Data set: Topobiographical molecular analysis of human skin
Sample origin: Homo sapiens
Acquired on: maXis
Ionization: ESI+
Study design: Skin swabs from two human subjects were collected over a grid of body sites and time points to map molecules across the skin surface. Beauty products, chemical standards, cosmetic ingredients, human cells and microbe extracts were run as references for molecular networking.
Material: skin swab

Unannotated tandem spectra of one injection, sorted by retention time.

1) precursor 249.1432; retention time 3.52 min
[
93.0707[6]
107.0859[5]
111.0808[9]
115.0359[6]
117.0641[4]
125.0539[5]
125.0984[6]
129.0675[5]
133.0940[4]
149.1341[5]
151.0696[6]
161.1031[5]
165.0510[5]
170.0485[5]
181.0769[4]
185.0878[5]
189.1071[7]
191.1424[5]
199.1112[5]
207.0753[5]
209.1528[7]
215.1517[6]
226.1129[6]
229.1101[4]
233.1140[5]
233.1490[4]
247.1332[6]
249.1448[100]
]

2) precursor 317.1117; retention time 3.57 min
[
95.0490[9]
105.0320[52]
107.0482[18]
123.0447[10]
124.9961[10]
145.0630[11]
149.0595[100]
150.0609[21]
153.0958[14]
167.0313[9]
178.0611[9]
181.0850[10]
195.1062[10]
197.0100[9]
211.1723[9]
214.1236[9]
225.1185[13]
235.1248[16]
239.2400[13]
259.0727[10]
273.1010[9]
276.0760[11]
277.1142[10]
283.0868[11]
283.1504[9]
315.1791[15]
315.2352[10]
317.1149[38]
]

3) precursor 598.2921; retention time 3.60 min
[
104.1053[5]
107.0473[11]
123.0765[4]
124.9983[19]
133.0689[4]
138.0337[4]
146.0801[4]
151.1136[4]
163.1156[5]
184.0728[72]
185.0758[6]
205.0804[4]
223.0977[4]
282.1649[4]
375.2279[5]
390.2132[4]
437.2663[4]
445.1087[4]
445.2849[4]
453.3171[5]
481.2728[4]
517.3248[4]
530.3110[4]
539.8306[5]
556.6585[4]
563.3346[4]
592.0515[5]
598.2988[100]
]

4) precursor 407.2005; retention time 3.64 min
[
138.0944[9]
138.9836[9]
140.1110[10]
165.0893[15]
167.1058[15]
185.1203[12]
192.0851[9]
210.1565[8]
217.1247[9]
227.1262[16]
233.1140[9]
235.1059[9]
247.1270[8]
251.1218[17]
257.0382[8]
267.1118[8]
293.1280[9]
302.1118[9]
308.1546[10]
329.1584[8]
333.1598[12]
342.3195[8]
371.1992[11]
373.1877[14]
389.1917[10]
405.1851[10]
405.2244[13]
407.2014[100]
]

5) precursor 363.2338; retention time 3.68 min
[
105.0319[27]
106.0351[21]
109.0328[16]
119.0993[15]
121.1038[14]
133.1010[13]
144.1130[13]
147.0791[14]
163.0734[100]
164.0788[28]
165.0775[25]
186.1171[14]
198.0355[15]
203.1262[27]
217.1416[17]
218.1484[17]
227.1290[14]
237.1260[16]
247.0896[14]
266.0991[13]
268.1560[16]
278.1280[13]
278.1545[16]
309.2026[19]
329.2198[15]
345.1469[14]
345.2245[57]
347.1905[17]
]

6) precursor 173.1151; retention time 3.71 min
[
92.0570[4]
93.0685[6]
95.0831[17]
96.0888[5]
101.0607[7]
109.0993[27]
110.1024[7]
119.0835[25]
120.0870[6]
125.0971[4]
127.1102[9]
128.1184[5]
129.0518[4]
130.0089[7]
131.0652[5]
137.0957[32]
138.0980[8]
139.0986[4]
145.0703[4]
145.0966[4]
149.0143[5]
153.1293[5]
155.1058[100]
155.1484[5]
156.1095[14]
157.1172[6]
160.0550[5]
171.0884[4]
]

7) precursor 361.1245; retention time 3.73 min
[
105.0327[33]
120.0820[4]
131.0834[4]
135.0809[4]
146.0753[5]
163.0750[100]
164.0752[21]
167.0691[7]
169.0959[5]
181.0676[4]
186.0439[4]
189.0689[4]
199.0845[5]
225.1178[4]
229.1606[4]
268.0746[4]
273.1101[4]
273.1866[4]
291.1958[6]
299.6703[4]
307.1957[11]
311.0833[4]
323.2243[7]
327.2153[4]
329.0999[18]
330.1074[11]
333.1309[10]
343.2105[7]
]

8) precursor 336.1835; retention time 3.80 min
[
105.0303[21]
107.0736[20]
120.0820[26]
124.0843[23]
127.0719[21]
143.1085[18]
171.1001[23]
175.1469[24]
179.0641[21]
180.1124[20]
185.0473[19]
192.1182[25]
197.1188[20]
205.0405[25]
209.1131[19]
217.0515[22]
219.1008[19]
225.0916[19]
225.1513[21]
228.1144[29]
258.0944[21]
263.1140[25]
277.0679[23]
280.1108[20]
284.0744[19]
289.1636[22]
321.2016[20]
336.1852[100]
]

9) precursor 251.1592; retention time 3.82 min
[
95.0509[6]
99.0442[6]
105.0676[13]
113.0551[6]
131.0879[5]
133.0138[5]
138.1412[5]
139.0352[7]
147.0501[5]
149.0992[8]
149.1280[6]
151.0428[6]
165.0740[8]
165.1302[6]
173.0980[6]
191.1440[6]
193.0922[5]
209.1317[9]
214.0276[6]
222.1217[8]
231.0485[5]
233.0868[7]
233.1232[7]
233.1492[12]
234.1595[6]
247.0865[5]
249.1449[10]
251.1611[100]
]

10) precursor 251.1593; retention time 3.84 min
[
75.9595[4]
105.0337[8]
107.0839[4]
109.0992[4]
120.0907[4]
121.1015[4]
123.0522[4]
127.0719[3]
127.1144[5]
130.0746[3]
136.0832[4]
165.0561[3]
169.1217[5]
189.0470[4]
191.1357[4]
192.1044[4]
193.0148[4]
205.1259[4]
208.1266[4]
211.0971[4]
215.0614[4]
217.1130[5]
222.1039[5]
233.1483[10]
235.1683[5]
249.1099[2]
249.1436[11]
251.1606[100]
]

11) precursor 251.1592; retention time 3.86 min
[
113.0592[8]
117.0942[8]
125.0539[7]
149.1039[7]
155.1061[8]
157.0789[9]
163.1104[9]
165.0663[9]
167.1048[7]
173.1293[10]
176.1217[8]
179.0839[7]
191.1018[7]
195.0974[10]
213.0822[6]
217.1158[9]
219.0830[11]
222.1097[9]
222.1541[7]
224.0904[11]
233.0866[7]
233.1511[13]
240.1232[8]
242.0959[9]
249.1445[17]
251.1612[100]
]

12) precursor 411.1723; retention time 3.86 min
[
105.0302[14]
105.0710[13]
108.0901[14]
135.0784[21]
145.0965[13]
150.0985[24]
166.0947[15]
176.1006[13]
195.0641[14]
203.1119[13]
213.1107[21]
214.0740[13]
217.0827[100]
224.0952[14]
231.1160[21]
251.2129[14]
261.1125[14]
299.1815[13]
351.1431[18]
352.1328[18]
355.2105[15]
359.2570[18]
361.2419[16]
373.2211[82]
374.2255[27]
375.2212[20]
409.1846[19]
409.3121[14]
]

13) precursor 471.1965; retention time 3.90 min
[
116.0619[5]
133.0628[8]
139.0424[5]
147.0811[5]
154.0558[5]
161.0571[7]
162.0659[14]
166.1308[5]
175.0761[5]
177.0846[5]
185.0610[7]
195.0783[8]
207.0806[6]
233.0776[18]
235.0721[8]
249.0861[6]
249.1787[6]
261.1075[22]
287.1548[5]
297.1428[5]
297.1736[5]
301.1626[5]
309.1475[100]
310.1499[19]
374.1045[5]
417.2919[5]
426.1219[5]
469.2460[7]
]

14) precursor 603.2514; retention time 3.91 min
[
123.0809[10]
149.0580[10]
151.0743[11]
152.0855[12]
155.0865[21]
159.1159[10]
185.0988[12]
227.1591[16]
237.0877[10]
248.1691[10]
261.1100[29]
269.1304[10]
295.1047[14]
299.1681[22]
349.7050[15]
355.1330[10]
365.1339[100]
366.1393[20]
367.1440[12]
378.1916[10]
387.1389[29]
428.2997[13]
446.6622[10]
487.2430[11]
498.3072[10]
547.3307[11]
567.3672[12]
569.2962[10]
]

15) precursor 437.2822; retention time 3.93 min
[
101.0188[8]
105.0323[12]
133.0230[8]
173.0301[9]
183.1160[8]
186.0927[8]
201.0997[9]
205.1174[9]
209.0944[8]
227.1253[14]
239.1140[11]
250.0989[8]
256.1212[8]
265.1400[8]
283.1571[9]
287.0882[9]
289.0724[9]
292.1770[13]
330.1981[8]
341.1729[9]
351.2234[10]
357.2103[9]
367.2411[13]
379.1780[9]
383.2811[10]
394.0438[10]
435.2376[32]
437.2871[100]
]

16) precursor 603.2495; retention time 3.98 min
[
109.0660[4]
138.0665[3]
142.0735[3]
145.1014[4]
165.0236[3]
179.0761[3]
207.0697[3]
211.1233[3]
225.1276[3]
250.1493[3]
258.1010[5]
261.1094[24]
262.1117[9]
286.1997[3]
300.1490[3]
329.2235[4]
340.1786[3]
345.2024[3]
363.1755[5]
365.1348[100]
366.1375[22]
366.1932[3]
367.0997[4]
367.1423[3]
367.2075[6]
382.0250[3]
386.1268[5]
570.3375[4]
]

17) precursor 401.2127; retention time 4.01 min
[
105.0340[29]
109.0951[10]
111.0818[15]
125.0940[12]
129.0879[13]
143.1086[10]
153.0186[16]
157.0834[15]
163.0712[19]
165.1303[9]
169.0183[10]
171.1000[48]
185.0500[10]
189.1086[16]
193.1282[10]
199.1478[10]
209.0497[12]
213.1099[29]
227.1268[30]
229.0913[12]
238.0937[20]
246.0750[12]
247.1803[16]
255.1739[10]
364.2184[17]
383.2041[19]
385.2168[13]
401.2153[100]
]

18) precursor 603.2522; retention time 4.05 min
[
178.9979[5]
180.0003[4]
180.1097[4]
191.1082[4]
197.0993[3]
215.0147[6]
228.1287[4]
235.1370[7]
253.1326[4]
260.1329[8]
261.1092[42]
267.0923[4]
277.1042[3]
327.1846[4]
331.8619[4]
340.1270[5]
345.2021[5]
352.8907[4]
363.1724[7]
363.6569[4]
365.1346[100]
366.1387[28]
367.0606[4]
367.1412[8]
367.2032[5]
431.2503[5]
515.1968[4]
552.5660[4]
]

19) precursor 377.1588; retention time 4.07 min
[
105.0328[4]
106.0330[3]
107.0892[2]
109.0991[4]
133.0504[3]
145.0677[4]
160.9906[7]
178.9990[8]
195.1224[3]
197.0115[6]
201.0037[6]
206.0921[3]
209.0712[3]
215.0229[6]
258.1005[100]
259.0991[7]
260.0942[4]
277.0713[9]
279.1148[3]
294.8096[3]
295.0864[14]
296.0863[6]
313.0924[7]
314.1936[2]
359.2136[3]
359.2539[3]
367.6753[3]
375.1751[4]
]

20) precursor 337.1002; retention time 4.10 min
[
117.0061[6]
123.0434[8]
135.0809[6]
139.0728[7]
145.1014[8]
149.0944[6]
162.1369[6]
167.0747[7]
195.0337[7]
197.0938[7]
218.0691[7]
222.1484[6]
229.0703[6]
235.1607[6]
246.1592[7]
251.1596[6]
270.1391[6]
275.1691[13]
277.0613[6]
282.1877[8]
284.1784[7]
291.1957[7]
292.1532[6]
300.1730[8]
321.2032[6]
326.1571[8]
335.2171[13]
337.1034[100]
]

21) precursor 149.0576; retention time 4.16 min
[
105.0326[50]
128.0509[9]
131.0856[8]
133.0528[9]
134.0592[7]
147.1189[6]
149.0586[100]
]

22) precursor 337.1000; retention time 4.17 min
[
102.0927[4]
121.0935[4]
155.1459[5]
167.1162[5]
169.0442[4]
177.0889[5]
177.1286[4]
181.0503[5]
189.1188[4]
193.0951[6]
195.0338[4]
200.0214[4]
201.0236[4]
207.1098[4]
207.1413[4]
211.1348[4]
215.1140[5]
227.9644[4]
235.0884[4]
263.1980[5]
285.1512[4]
289.1739[4]
303.1565[4]
305.8974[4]
318.1746[4]
335.1806[4]
335.2187[19]
337.1034[100]
]

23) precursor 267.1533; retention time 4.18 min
[
105.0344[7]
111.0432[8]
121.1029[7]
123.0787[7]
138.9814[6]
141.0729[5]
143.1086[5]
149.0604[6]
155.1038[6]
155.1509[6]
158.9880[6]
178.9989[5]
181.0851[7]
188.1488[7]
190.0434[6]
195.0893[6]
207.1339[6]
209.1152[9]
213.1560[6]
224.1145[7]
235.1036[6]
238.1343[6]
244.0582[6]
247.0866[6]
250.1147[7]
256.1467[7]
265.1361[13]
267.1549[100]
]

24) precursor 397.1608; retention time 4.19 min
[
107.0866[11]
123.0411[16]
123.0786[12]
127.1077[9]
145.1002[10]
147.0414[26]
148.1224[12]
149.0627[9]
163.0427[10]
175.0374[30]
183.1013[10]
185.1121[10]
205.0490[10]
245.1161[85]
246.1185[13]
271.1103[8]
327.0887[18]
328.0816[8]
333.1985[9]
337.1062[9]
341.2393[9]
377.2708[9]
380.2470[11]
394.2292[9]
395.1977[9]
395.2354[15]
395.2655[8]
397.1633[100]
]

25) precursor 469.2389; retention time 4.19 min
[
93.0649[8]
95.0819[17]
99.0445[9]
127.1099[8]
137.0869[10]
153.0898[11]
165.0919[11]
172.0846[10]
179.0786[10]
181.0475[9]
194.1240[9]
245.0748[9]
261.1082[25]
262.1110[15]
267.1532[16]
291.1617[9]
307.2025[9]
359.1215[9]
397.2746[9]
409.2155[10]
413.0936[9]
415.2430[13]
422.6728[11]
431.2504[10]
433.2722[11]
466.2854[9]
467.2682[21]
469.2389[100]
]

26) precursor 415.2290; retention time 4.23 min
[
97.0999[2]
107.0834[2]
109.1033[2]
117.0641[2]
121.0993[2]
125.0934[8]
153.0901[2]
171.1010[13]
189.1105[11]
191.1100[2]
227.1264[20]
228.1305[4]
245.1473[2]
251.1941[2]
259.0912[7]
260.0957[2]
261.1079[7]
361.2281[2]
377.2251[2]
379.2088[2]
379.2522[2]
381.2216[3]
395.2347[2]
397.2203[13]
398.1785[2]
398.2223[2]
399.2367[3]
415.2314[100]
]

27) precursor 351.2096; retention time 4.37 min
[
80.9513[5]
97.0638[5]
105.0018[5]
109.1054[5]
116.0618[5]
120.8807[5]
121.1103[5]
147.1152[5]
149.0628[6]
155.1137[5]
167.1059[8]
173.1138[5]
180.0618[6]
192.1127[5]
195.1404[6]
205.0918[5]
207.1011[5]
228.9830[5]
235.1340[5]
260.0750[5]
263.0965[5]
278.2208[8]
279.1899[6]
295.2264[5]
298.8517[6]
331.1960[6]
349.1973[30]
351.2121[100]
]

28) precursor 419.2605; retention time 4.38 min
[
143.0038[12]
155.0789[10]
165.0995[10]
171.1001[10]
193.0865[10]
202.0677[10]
213.1006[12]
216.0888[10]
217.1187[10]
217.1443[14]
218.0866[10]
223.1363[10]
225.1184[10]
227.1245[19]
229.1441[15]
231.1553[14]
241.1391[18]
245.1386[17]
259.1520[14]
276.1485[12]
337.1670[10]
381.1546[10]
385.2211[24]
401.2138[11]
401.2511[100]
402.2594[13]
417.1815[14]
417.2184[14]
]

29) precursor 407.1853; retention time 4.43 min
[
120.9946[5]
123.1163[6]
151.0747[5]
155.1099[9]
171.1020[6]
180.0727[5]
194.0496[5]
201.1479[5]
207.0699[6]
209.1529[5]
217.1453[6]
218.1546[8]
223.1306[5]
229.1426[8]
247.0837[5]
257.1311[5]
261.1798[6]
278.1399[7]
303.9189[5]
311.1779[6]
353.2350[7]
363.1004[5]
369.2235[7]
371.2382[11]
372.2488[17]
387.2368[6]
405.2245[8]
407.1904[100]
]

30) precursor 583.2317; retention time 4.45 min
[
111.0810[9]
113.0636[9]
127.0787[10]
129.0722[10]
175.1143[10]
198.0357[10]
207.1316[9]
215.0966[9]
219.1350[10]
221.1363[9]
267.1597[19]
271.1706[10]
277.2251[9]
293.2127[10]
365.1394[10]
377.2007[11]
438.2192[10]
510.3803[10]
513.3130[11]
513.3625[12]
517.3524[9]
523.2158[14]
549.2800[9]
559.3594[10]
580.3552[11]
581.2487[12]
581.3553[33]
583.2365[100]
]

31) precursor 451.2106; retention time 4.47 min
[
105.0374[4]
105.0734[5]
111.0537[4]
111.0767[8]
125.0162[4]
145.0631[8]
152.0806[5]
179.0027[7]
183.1382[5]
203.1405[5]
211.1312[4]
228.1302[8]
229.1446[6]
241.1412[5]
246.1511[5]
266.0862[5]
271.1805[5]
280.2108[4]
321.1783[5]
331.1925[5]
361.1554[7]
372.2278[7]
380.2125[5]
395.3079[5]
415.2358[6]
449.1754[15]
449.2508[19]
451.2153[100]
]

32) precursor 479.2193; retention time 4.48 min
[
101.9481[8]
117.0943[9]
123.0787[9]
123.1118[8]
125.0918[7]
130.0747[7]
135.1179[9]
143.1086[8]
159.1184[8]
163.0293[8]
219.1039[8]
225.1127[8]
227.1636[9]
269.1630[9]
307.1226[8]
333.6864[10]
357.1804[8]
399.2309[12]
403.2332[8]
441.2243[8]
445.2892[8]
455.2156[8]
461.2831[9]
461.3259[17]
462.2987[13]
463.3151[8]
477.2799[15]
479.2256[100]
]

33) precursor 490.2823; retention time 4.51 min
[
101.0436[8]
103.0200[9]
145.0654[20]
147.0455[27]
148.0478[11]
189.0927[14]
191.0717[20]
225.1097[11]
227.1261[37]
228.1328[7]
233.1183[7]
235.0975[18]
245.1355[18]
246.1386[8]
261.1081[6]
261.1473[7]
277.1462[10]
299.1482[23]
300.1482[8]
365.1962[100]
366.2015[17]
367.1993[10]
384.1651[6]
437.2495[7]
453.3317[6]
469.2431[31]
470.2430[26]
471.2499[10]
]

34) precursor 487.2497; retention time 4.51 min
[
103.0202[11]
109.0659[8]
147.0478[18]
165.0894[8]
189.0912[14]
189.1084[11]
191.0716[12]
227.1263[88]
228.1316[9]
235.1023[23]
243.1238[10]
245.1355[29]
246.1427[15]
261.1086[10]
262.1234[8]
277.1476[13]
283.1531[12]
293.1742[11]
299.1475[27]
301.1588[9]
323.1443[11]
365.1953[55]
366.2024[13]
433.2551[10]
451.2273[16]
467.2645[8]
469.2425[100]
470.2460[21]
]

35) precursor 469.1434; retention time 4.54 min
[
95.0858[2]
99.0422[2]
111.0817[3]
121.0643[2]
131.0833[2]
137.0961[4]
155.1086[3]
227.1514[3]
261.1061[5]
265.1365[3]
289.1804[3]
319.1183[3]
328.1526[3]
340.1196[3]
363.2474[2]
415.2746[4]
427.3105[3]
431.2534[3]
432.2469[3]
435.2693[3]
437.2451[3]
449.2596[3]
452.2742[3]
453.3339[3]
466.2489[6]
467.2182[3]
467.2625[10]
469.1454[100]
]

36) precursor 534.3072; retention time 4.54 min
[
103.0189[13]
103.0611[12]
107.0838[10]
109.0625[10]
127.0763[10]
139.0727[15]
145.0669[14]
147.0448[39]
170.0329[14]
189.0988[10]
195.1294[11]
233.1182[13]
235.1024[33]
247.1457[10]
279.1254[14]
323.1887[13]
351.2567[13]
367.1783[18]
374.6501[10]
397.2721[12]
403.2288[10]
409.2238[100]
410.2245[58]
446.2038[11]
459.2793[10]
515.2949[13]
531.2717[13]
534.3110[39]
]

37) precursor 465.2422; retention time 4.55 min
[
106.0392[7]
121.0993[7]
129.0697[7]
133.0550[8]
133.0986[6]
149.0201[7]
161.1535[7]
183.1266[8]
192.7828[9]
200.1111[6]
211.0913[7]
213.1442[7]
215.0176[6]
235.1067[7]
261.1061[7]
263.1122[6]
300.0522[8]
303.1978[7]
341.2425[7]
342.0965[10]
351.2258[8]
411.2376[9]
427.2424[10]
429.2517[14]
434.1700[7]
453.1728[7]
463.2636[12]
465.2462[100]
]

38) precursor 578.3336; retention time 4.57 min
[
101.0409[14]
103.0202[29]
147.0467[39]
148.0453[13]
189.0987[17]
191.0702[35]
235.0964[12]
261.1064[23]
262.1135[23]
267.1539[14]
279.1239[14]
295.1975[13]
321.1680[14]
337.1005[37]
338.1073[11]
339.1140[12]
363.2187[11]
365.1338[12]
365.1989[11]
367.1911[11]
381.1887[17]
411.2068[13]
453.2514[100]
454.2510[32]
519.2952[14]
523.3206[11]
575.3508[13]
578.3378[66]
]

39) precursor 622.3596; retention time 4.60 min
[
119.0147[11]
145.0703[16]
147.0469[40]
149.0435[27]
159.0783[20]
191.0714[28]
192.0777[11]
227.0918[16]
236.1505[15]
277.1508[13]
337.1030[21]
337.2040[12]
383.1638[15]
400.7579[11]
401.2095[14]
409.2264[17]
416.2349[15]
435.2691[13]
455.2279[17]
472.1880[11]
497.2760[100]
498.2780[23]
499.2772[16]
541.2858[11]
585.3558[11]
619.3436[11]
620.3953[20]
622.3635[69]
]

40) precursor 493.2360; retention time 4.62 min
[
105.0384[4]
133.1055[4]
135.1270[4]
145.1005[5]
163.1084[4]
169.1190[5]
182.0627[4]
183.0955[4]
212.1028[4]
213.1036[4]
235.1736[4]
248.0780[4]
249.1076[8]
270.1672[5]
281.1721[5]
313.1866[4]
335.1186[4]
337.1197[4]
362.1608[4]
393.2477[5]
447.2754[5]
461.2984[4]
473.3004[4]
475.2704[4]
490.2908[7]
491.2602[6]
491.3019[9]
493.2403[100]
]

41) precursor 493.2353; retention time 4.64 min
[
95.0566[9]
97.1028[8]
101.0606[8]
108.0880[10]
121.1058[8]
125.0960[9]
133.1031[10]
135.0807[10]
137.1404[9]
171.0766[9]
220.1170[9]
234.1227[10]
249.1060[14]
273.1653[19]
315.1880[9]
323.6731[9]
337.1060[13]
348.1001[9]
355.6783[11]
401.2060[15]
454.3452[10]
456.2589[10]
461.2598[11]
473.3582[12]
476.3304[9]
491.2554[19]
491.3057[19]
493.2387[100]
]

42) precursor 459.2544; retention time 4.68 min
[
91.0583[13]
93.0689[8]
105.0685[23]
107.0852[13]
135.1133[16]
183.0924[9]
227.1272[39]
245.1359[31]
253.1438[100]
254.1425[18]
255.1472[12]
263.2174[9]
265.1168[10]
271.1509[19]
272.1471[13]
280.2641[10]
282.1478[11]
305.1677[9]
307.1958[9]
337.2040[9]
405.2199[8]
423.2368[27]
424.2408[21]
425.2448[12]
439.2268[13]
441.2485[60]
442.2621[23]
456.2391[15]
]

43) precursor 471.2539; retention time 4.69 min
[
96.0870[5]
97.0260[6]
97.0639[5]
107.0819[7]
125.0970[7]
135.0833[5]
137.1348[6]
145.1039[11]
153.0852[6]
186.9781[6]
209.1163[9]
210.1193[6]
227.1266[88]
228.1300[7]
229.1559[5]
245.1371[34]
246.1437[10]
259.1435[6]
261.1079[13]
262.1092[7]
283.1548[25]
284.1514[7]
399.3067[9]
435.2702[9]
436.3235[6]
453.2466[100]
454.2543[29]
455.3135[8]
]

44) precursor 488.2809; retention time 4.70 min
[
93.0670[6]
95.0843[7]
107.0826[9]
111.0839[6]
135.1145[10]
137.1337[9]
145.1044[9]
163.1132[6]
181.0799[7]
194.1188[6]
197.1247[6]
199.1452[6]
201.0802[6]
227.0546[7]
227.1279[83]
228.1290[23]
245.1365[39]
246.1442[9]
283.1518[22]
284.1621[9]
314.1836[6]
370.2499[6]
444.2204[6]
453.2458[100]
453.3361[8]
454.2514[34]
454.3367[7]
455.2614[10]
]

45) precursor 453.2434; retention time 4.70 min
[
121.1039[7]
133.0965[8]
135.1203[6]
163.1107[7]
177.0044[6]
189.1320[8]
197.1135[6]
201.1027[6]
209.1206[6]
210.1424[7]
211.1812[6]
221.1216[6]
226.1372[6]
227.1251[18]
245.1362[8]
255.1170[6]
279.1537[6]
282.1380[6]
284.1586[6]
289.1606[6]
297.1532[6]
311.2269[6]
364.2074[6]
368.0955[6]
378.1887[6]
383.1297[6]
451.2289[12]
453.2450[100]
]

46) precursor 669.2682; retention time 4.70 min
[
113.0573[9]
122.0663[9]
131.0844[14]
132.0882[10]
141.0871[12]
143.1037[9]
145.1039[9]
147.0774[9]
154.0778[9]
169.1014[14]
197.0912[9]
234.0564[9]
265.1144[11]
288.2854[15]
329.2851[9]
337.0924[10]
351.2052[12]
377.2027[11]
447.0155[10]
489.2052[10]
501.2544[9]
512.7097[9]
529.2591[10]
562.3070[9]
622.1869[10]
667.3176[13]
667.3691[11]
669.2757[100]
]

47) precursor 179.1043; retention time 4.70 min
[
95.9701[7]
105.0326[6]
105.0691[7]
111.0747[8]
117.0751[11]
118.0731[12]
123.0435[28]
125.0608[8]
128.0623[7]
139.0167[7]
146.0580[7]
147.0575[7]
149.0144[7]
159.0057[9]
159.0809[7]
159.1210[8]
161.0125[7]
161.0921[8]
163.1336[7]
164.0694[8]
179.1055[100]
]

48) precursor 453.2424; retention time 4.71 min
[
115.0596[9]
121.0602[5]
125.0497[6]
134.1008[6]
153.0888[6]
155.1053[7]
157.0911[6]
171.0978[9]
173.1192[6]
183.1108[6]
191.1827[5]
203.1492[5]
217.0196[5]
219.0835[9]
227.1273[18]
228.1357[6]
265.0367[5]
276.1508[7]
282.1480[6]
283.1340[6]
375.1651[6]
377.1950[6]
417.2517[9]
435.2985[6]
450.2565[15]
451.2302[14]
451.2718[23]
453.2462[100]
]

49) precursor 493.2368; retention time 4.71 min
[
99.0424[7]
107.0820[8]
125.0986[11]
135.0787[7]
147.1178[9]
149.0994[13]
151.1114[7]
163.0726[13]
173.0983[7]
221.1512[9]
229.1970[7]
240.0344[7]
249.1403[7]
251.2009[7]
296.0815[8]
297.1395[7]
297.1772[8]
322.1342[8]
334.1372[8]
335.2284[7]
341.2248[9]
365.1893[8]
367.2072[8]
426.7954[7]
439.2021[10]
473.3099[8]
491.2787[10]
493.2377[100]
]

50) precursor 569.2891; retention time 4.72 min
[
105.0695[9]
108.0511[8]
119.0886[12]
125.0621[13]
149.0606[8]
179.1401[9]
189.9614[8]
191.0315[9]
207.1472[11]
233.1903[9]
237.1752[8]
283.1173[9]
288.2857[13]
315.1232[9]
322.0378[9]
324.2036[8]
332.8411[9]
364.2075[10]
370.1161[10]
411.1731[9]
434.6888[8]
447.6589[8]
493.3273[8]
535.3230[10]
549.3191[9]
566.3891[9]
567.3085[9]
569.2934[100]
]

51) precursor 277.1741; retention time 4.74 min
[
99.0443[11]
105.0711[8]
123.1197[9]
135.1063[6]
141.0658[8]
147.1128[7]
149.0266[5]
149.0968[7]
149.1308[6]
159.0757[8]
159.1083[8]
162.0990[10]
163.1537[6]
195.9177[6]
202.1188[7]
205.0750[7]
211.0828[8]
217.1990[6]
219.2098[7]
234.2204[7]
237.1750[7]
243.1792[8]
243.2080[7]
259.1988[6]
260.1610[5]
271.1204[7]
275.1614[7]
277.1755[100]
]
